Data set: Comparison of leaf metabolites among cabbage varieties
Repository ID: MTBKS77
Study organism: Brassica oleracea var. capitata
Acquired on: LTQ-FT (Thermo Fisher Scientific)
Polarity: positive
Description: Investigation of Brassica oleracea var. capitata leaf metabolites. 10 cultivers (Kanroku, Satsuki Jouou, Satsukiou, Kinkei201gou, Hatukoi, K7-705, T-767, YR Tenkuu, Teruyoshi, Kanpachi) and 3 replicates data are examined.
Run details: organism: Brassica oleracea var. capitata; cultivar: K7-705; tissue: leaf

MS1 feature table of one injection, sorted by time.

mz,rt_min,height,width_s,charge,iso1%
1296.778,42.58,1.0e4,14,-,-
671.464,42.61,3.6e4,369,1,35
266.232,42.61,3.4e4,8,-,-
724.459,42.61,1.1e4,24,-,-
198.185,42.61,8.7e3,41,-,-
710.450,42.61,8.4e3,28,-,-
685.465,42.65,1.6e4,16,-,-
762.528,42.65,1.4e4,22,-,-
1119.767,42.65,1.3e4,31,-,-
1123.717,42.68,2.3e4,22,-,-
711.513,42.68,1.7e4,69,1,38
725.513,42.68,9.3e3,30,-,-
810.341,42.68,7.7e3,16,-,-
253.086,42.71,1.4e4,22,-,-
1101.614,42.71,1.2e4,24,-,-
703.455,42.71,8.7e3,36,-,-
688.468,42.71,8.2e3,22,-,-
729.488,42.71,6.7e3,18,-,-
380.013,42.71,6.0e3,16,-,-
1319.770,42.74,1.4e4,62,-,-
223.607,42.74,1.1e4,63,-,-
728.509,42.74,1.0e4,16,-,-
641.381,42.74,9.3e3,24,-,-
540.623,42.74,8.9e3,61,-,-
836.538,42.78,1.9e4,107,-,-
689.503,42.78,1.9e4,14,-,-
698.483,42.78,6.6e3,12,-,-
381.035,42.81,4.1e4,24,-,-
308.000,42.81,3.2e4,39,-,-
378.018,42.81,1.1e4,32,-,-
610.306,42.81,8.7e3,16,-,-
728.486,42.81,7.3e3,51,-,-
1139.586,42.81,6.8e3,45,-,-
747.518,42.84,2.7e4,382,-,-
249.206,42.84,1.5e4,32,-,-
713.484,42.84,8.1e3,45,-,-
376.051,42.84,7.9e3,43,-,-
713.531,42.84,7.5e3,28,-,-
266.232,42.88,3.7e4,24,-,-
707.433,42.88,2.3e4,484,-,-
633.375,42.88,1.0e4,18,-,-
223.609,42.88,1.0e4,12,-,-
601.518,42.88,9.4e3,41,-,-
622.274,42.91,2.3e4,51,-,-
1294.760,42.91,1.0e4,20,-,-
389.112,42.91,8.7e3,37,-,-
522.355,42.94,2.4e4,24,-,-
235.186,42.94,1.2e4,24,-,-
758.571,42.94,1.2e4,28,-,-
376.021,42.94,1.1e4,16,-,-
1123.535,42.94,8.4e3,41,-,-
309.997,42.97,1.9e4,22,-,-
617.381,42.97,1.8e4,116,-,-
596.476,42.97,1.1e4,12,-,-
764.544,42.97,1.1e4,14,-,-
1102.638,42.97,9.6e3,41,-,-
711.483,43.01,2.0e4,14,-,-
1134.745,43.01,1.2e4,28,-,-
707.493,43.01,8.1e3,41,-,-
377.050,43.01,7.8e3,12,-,-
612.208,43.04,1.1e4,39,-,-
545.944,43.04,1.0e4,26,-,-
834.502,43.04,7.1e3,22,-,-
266.232,43.07,3.4e4,16,-,-
726.471,43.07,8.1e3,37,-,-
712.488,43.11,2.0e4,24,-,-
309.997,43.14,2.5e4,38,-,-
707.481,43.14,1.7e4,91,-,-
1295.760,43.14,1.1e4,8,-,-
381.027,43.14,7.8e3,28,-,-
685.496,43.20,2.2e4,252,-,-
1319.772,43.20,1.3e4,20,-,-
712.516,43.20,7.6e3,31,-,-
376.021,43.24,1.2e4,26,-,-
1120.657,43.24,1.0e4,8,-,-
728.510,43.24,9.9e3,22,-,-
198.185,43.24,8.2e3,10,-,-
810.342,43.24,7.0e3,16,-,-
778.497,43.24,6.6e3,31,-,-
1119.797,43.24,6.6e3,10,-,-
249.206,43.27,1.6e4,35,-,-
605.381,43.27,1.4e4,43,-,-
608.267,43.27,9.9e3,32,-,-
730.527,43.27,7.8e3,35,-,-
380.037,43.30,2.2e4,14,-,-
707.449,43.30,1.2e4,32,-,-
1315.740,43.30,1.2e4,10,-,-
381.035,43.33,4.1e4,32,-,-
745.502,43.33,2.9e4,249,-,-
779.543,43.33,1.4e4,105,-,-
709.511,43.37,1.2e4,281,-,-
573.488,43.40,4.6e4,535,-,-
469.353,43.40,4.0e4,30,-,-
266.232,43.40,3.8e4,28,-,-
685.451,43.40,3.1e4,465,-,-
599.503,43.40,2.6e4,223,1,42
672.468,43.40,1.6e4,47,-,-
731.541,43.40,1.5e4,36,-,-
223.606,43.40,1.5e4,18,-,-
710.451,43.40,1.2e4,35,-,-
